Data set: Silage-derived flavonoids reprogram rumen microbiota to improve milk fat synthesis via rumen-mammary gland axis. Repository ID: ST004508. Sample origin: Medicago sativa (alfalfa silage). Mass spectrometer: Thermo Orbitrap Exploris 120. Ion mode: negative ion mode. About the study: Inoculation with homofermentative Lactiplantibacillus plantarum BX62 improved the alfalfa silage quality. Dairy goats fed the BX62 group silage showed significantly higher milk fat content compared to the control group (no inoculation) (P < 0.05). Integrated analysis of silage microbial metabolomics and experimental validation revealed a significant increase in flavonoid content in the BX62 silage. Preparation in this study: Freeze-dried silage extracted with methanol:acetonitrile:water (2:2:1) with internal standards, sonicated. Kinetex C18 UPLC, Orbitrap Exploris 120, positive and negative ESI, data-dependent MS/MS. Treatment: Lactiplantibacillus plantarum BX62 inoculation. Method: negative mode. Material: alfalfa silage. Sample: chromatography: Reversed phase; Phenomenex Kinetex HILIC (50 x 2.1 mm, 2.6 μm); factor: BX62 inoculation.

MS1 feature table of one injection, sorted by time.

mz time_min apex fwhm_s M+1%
374.2895 3.97 1.3e7 5 22
426.2242 3.98 1.6e7 4 45
813.4609 3.98 1.3e7 4 45
311.2214 3.99 1.5e8 4 20
311.1855 3.99 4.9e7 3 20
667.4035 3.99 2.1e7 4 49
291.1953 3.99 1.5e7 3 20
369.2266 4.00 1.7e7 4 20
829.4561 4.00 8.6e6 5 52
401.2529 4.00 8.5e6 4 21
243.0652 4.00 5.6e7 3 15
665.4247 4.00 1.5e7 3 42
811.4454 4.01 9.7e6 4 41
307.1903 4.02 6.7e7 3 20
663.3726 4.02 3.4e7 4 38
332.1903 4.02 2.3e7 5 42
289.1797 4.02 1.8e7 3 19
229.1435 4.02 1.8e7 3 13
371.2425 4.02 8.8e6 4 21
536.2536 4.03 1.2e7 4 58
331.1825 4.03 1.0e7 4 43
491.2193 4.03 9.7e6 5 55
187.1331 4.05 1.0e7 3 10
313.2372 4.06 7.2e7 3 20
331.2477 4.06 3.0e7 3 21
281.0444 4.06 3.0e7 3 17
469.2243 4.08 1.3e7 4 55
89.0241 4.08 5.4e7 3 -
679.4401 4.10 2.6e7 3 41
649.3933 4.10 2.2e7 4 40
655.3961 4.10 1.1e7 4 39
651.4087 4.10 1.4e7 7 40
484.2295 4.12 4.4e7 5 55
969.4661 4.12 1.0e7 4 58
239.1278 4.13 1.3e7 3 16
487.3410 4.13 1.1e7 3 31
396.1954 4.13 9.4e6 4 48
415.2684 4.14 1.8e7 4 22
647.3776 4.14 1.3e7 5 39
305.1746 4.14 1.1e7 4 19
653.4242 4.16 1.0e8 4 39
315.2526 4.16 1.4e7 3 21
143.1071 4.16 1.4e7 3 9
553.4089 4.16 1.3e7 3 34
411.2006 4.17 4.2e7 5 45
823.4090 4.17 2.6e7 4 48
369.1207 4.17 1.3e7 6 18
293.1746 4.18 3.5e7 3 20
345.1822 4.18 3.0e7 9 20
291.1954 4.18 1.7e7 3 18
297.0392 4.19 3.3e7 3 18
309.2057 4.19 5.2e8 4 20
243.1591 4.19 1.7e7 3 14
827.4404 4.20 1.4e7 6 49
1057.4816 4.20 8.6e6 5 63
413.2164 4.20 1.1e7 7 47
619.4192 4.20 9.2e6 4 45
520.2400 4.20 8.6e6 5 55
311.2213 4.21 2.7e8 4 20
528.2372 4.21 1.1e7 7 63
663.3725 4.21 9.4e6 3 39
347.1978 4.22 1.8e7 4 21
649.3933 4.22 1.2e7 4 39
325.2007 4.23 2.0e7 4 18
285.2060 4.23 1.2e7 5 16
255.1591 4.24 9.9e6 6 17
307.1904 4.26 8.4e7 3 19
313.2369 4.26 3.3e8 3 20
89.0240 4.26 5.9e7 9 -
349.2135 4.26 2.5e7 3 21
627.4821 4.26 9.3e6 2 38
651.4088 4.28 5.6e7 4 39
315.2527 4.30 3.9e7 3 20
911.4973 4.30 6.2e7 4 51
661.3568 4.30 1.7e7 4 40
939.4930 4.30 9.0e6 4 59
330.1746 4.32 2.2e7 5 43
801.4321 4.32 1.3e7 4 93
485.0740 4.33 9.8e7 5 22
941.5064 4.35 2.7e8 7 53
977.4828 4.35 3.7e7 7 -
257.1747 4.35 1.3e7 3 15
104.6133 4.35 1.1e7 7 -
433.2577 4.35 1.1e7 3 27
157.1227 4.37 2.0e7 3 9
978.4859 4.37 1.9e7 8 89
992.5233 4.37 1.8e7 5 110
287.2215 4.38 1.2e7 6 18
521.2660 4.39 2.4e7 6 62
309.1331 4.40 2.0e7 5 19
616.2529 4.41 9.1e6 6 75
315.2525 4.43 9.1e7 3 20
369.1205 4.45 1.7e8 6 16
275.2003 4.46 1.3e8 3 20
235.1692 4.46 3.9e7 3 17
585.4137 4.46 1.7e7 4 35
293.2104 4.46 1.8e9 4 20
587.4291 4.46 1.2e8 3 38
329.1873 4.46 6.4e7 4 19
291.1954 4.48 2.8e8 5 20
